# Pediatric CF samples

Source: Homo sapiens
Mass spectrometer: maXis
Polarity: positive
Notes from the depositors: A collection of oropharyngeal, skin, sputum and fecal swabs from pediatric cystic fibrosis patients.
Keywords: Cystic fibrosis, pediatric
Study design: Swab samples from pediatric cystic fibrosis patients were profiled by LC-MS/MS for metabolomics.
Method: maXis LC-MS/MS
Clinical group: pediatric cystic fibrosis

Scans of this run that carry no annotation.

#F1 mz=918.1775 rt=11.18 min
[115.0722, 321], [117.0864, 340], [118.0906, 304], [133.1217, 255], [157.1191, 281], [159.1359, 391], [175.1281, 847], [206.1398, 255], [215.1614, 232], [233.1700, 999], [244.1629, 222], [305.2440, 809], [337.1031, 286], [349.2542, 215], [445.2326, 622], [450.2701, 234], [563.3875, 220], [772.5842, 267], [848.6091, 272], [853.5665, 222], [865.2213, 215], [914.1388, 276], [914.6284, 313], [915.1355, 321], [915.6251, 683], [915.6589, 583], [915.7330, 220], [916.6258, 255]

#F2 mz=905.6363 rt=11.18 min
[105.0020, 74], [117.0847, 74], [139.1169, 99], [167.1427, 95], [177.1069, 82], [180.1060, 76], [183.0916, 81], [191.1078, 75], [205.2013, 78], [225.1425, 91], [245.2251, 105], [279.2362, 96], [307.1259, 88], [307.2617, 999], [308.2681, 247], [310.2679, 79], [340.7267, 124], [351.2903, 178], [392.7444, 85], [496.2197, 95], [654.7701, 76], [764.4851, 78], [897.1232, 104], [901.6180, 87], [901.6709, 147], [902.6726, 155], [903.6710, 217], [905.6252, 289]

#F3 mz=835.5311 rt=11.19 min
[184.0719, 35], [309.2763, 82], [365.1324, 774], [366.1345, 196], [367.1440, 30], [381.2671, 31], [493.3842, 999], [494.3847, 314], [495.3931, 78], [496.3865, 20], [833.6204, 24]

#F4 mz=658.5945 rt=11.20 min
[149.1296, 22], [227.1986, 33], [233.0778, 41], [237.1080, 21], [262.2467, 23], [307.2607, 157], [308.2628, 51], [309.2760, 999], [310.2805, 250], [311.2900, 46], [317.2116, 24], [321.2332, 43], [337.2691, 57], [338.2738, 53], [339.2823, 47], [340.2892, 60], [341.2977, 34], [345.1990, 52], [373.2289, 27], [375.2121, 31], [403.2513, 36], [602.5192, 94], [655.4883, 121], [656.4924, 92], [656.6368, 23]

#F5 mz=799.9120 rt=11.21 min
[115.0699, 90], [117.0858, 342], [157.1186, 153], [159.1367, 105], [175.1292, 431], [186.1200, 118], [215.1612, 110], [227.1976, 442], [228.2004, 78], [233.1704, 505], [234.1732, 87], [244.1633, 110], [291.2104, 104], [389.2526, 84], [407.2970, 82], [447.2934, 202], [505.3307, 217], [563.3764, 94], [621.4098, 94], [622.4216, 82], [679.4622, 129], [737.4868, 184], [738.4979, 89], [795.5481, 129], [796.5490, 107], [796.6489, 999], [797.5737, 155], [797.6471, 604]

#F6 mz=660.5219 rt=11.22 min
[95.0783, 21], [195.1148, 30], [227.1964, 272], [307.2602, 220], [308.2597, 50], [309.2761, 999], [310.2771, 114], [311.2866, 64], [345.2009, 36], [403.2463, 21], [657.5088, 149], [658.5021, 59], [660.5236, 349]

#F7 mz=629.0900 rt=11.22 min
[115.0730, 45], [117.0890, 123], [157.1165, 58], [175.1287, 135], [233.1712, 61], [283.2587, 999], [307.2584, 322], [311.2529, 72], [313.1930, 56], [323.2515, 62], [325.1920, 91], [335.2596, 48], [380.2411, 53], [389.2479, 160], [447.2899, 153], [448.2949, 48], [503.3132, 65], [505.3315, 95], [559.4272, 285], [560.4329, 200], [561.4396, 46], [563.3734, 85], [621.4128, 114], [625.4970, 111], [626.5067, 154], [627.4539, 115], [627.4955, 102], [629.0881, 384]

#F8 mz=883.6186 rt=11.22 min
[117.0860, 46], [133.0734, 55], [149.0765, 56], [175.0894, 47], [177.1065, 51], [226.9443, 51], [289.2306, 47], [291.2106, 53], [307.2601, 999], [308.2630, 141], [310.2810, 45], [329.1344, 60], [345.2186, 52], [351.2955, 136], [354.3189, 43], [361.2496, 46], [367.2039, 50], [481.3442, 50], [543.4262, 57], [669.4371, 54], [759.5393, 46], [861.6279, 45], [879.6523, 82], [880.6655, 126], [881.5590, 69], [881.6205, 163], [881.6757, 238], [883.6155, 479]

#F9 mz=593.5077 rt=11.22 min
[111.0729, 50], [135.1115, 86], [147.1126, 42], [152.9939, 63], [153.1118, 49], [161.1336, 41], [180.9834, 62], [183.0920, 42], [193.1542, 42], [195.0967, 49], [198.9971, 75], [203.1841, 54], [217.1170, 45], [245.1524, 50], [251.1162, 48], [253.1355, 41], [267.1476, 53], [276.1618, 43], [277.2193, 105], [279.1301, 44], [279.2288, 46], [284.2702, 60], [465.3585, 55], [590.4466, 115], [590.5300, 49], [591.4496, 103], [591.4904, 157], [593.5059, 999]

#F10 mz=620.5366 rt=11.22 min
[117.0870, 108], [163.1472, 57], [181.2050, 58], [193.0839, 78], [215.1380, 67], [227.1958, 999], [228.2020, 173], [233.1696, 182], [307.1809, 83], [311.2847, 71], [333.1985, 84], [337.2719, 60], [339.2848, 84], [363.2611, 78], [395.3667, 106], [396.3597, 67], [413.3781, 59], [433.3394, 55], [438.7828, 56], [447.2873, 89], [559.4248, 159], [560.4328, 54], [603.5066, 82], [612.4000, 58], [617.4611, 220], [617.5043, 146], [618.4354, 78], [620.5403, 370]

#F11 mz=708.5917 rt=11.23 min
[133.0823, 21], [227.1974, 999], [228.2004, 227], [310.2767, 21], [365.1328, 137], [366.1392, 37], [708.5825, 500]

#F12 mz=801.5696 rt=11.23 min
[99.0761, 284], [115.0710, 578], [117.0859, 684], [157.1187, 724], [175.1293, 999], [186.1215, 270], [215.1411, 232], [233.1735, 678], [273.1828, 305], [291.2129, 367], [309.2251, 295], [325.2104, 244], [331.2191, 242], [364.2440, 261], [438.2872, 350], [447.2937, 431], [467.3091, 395], [496.3286, 248], [524.3404, 221], [563.3752, 284], [621.4166, 270], [679.4602, 336], [737.5066, 298], [738.4946, 300], [795.5441, 365], [797.5805, 223], [797.6552, 394], [798.6350, 241]
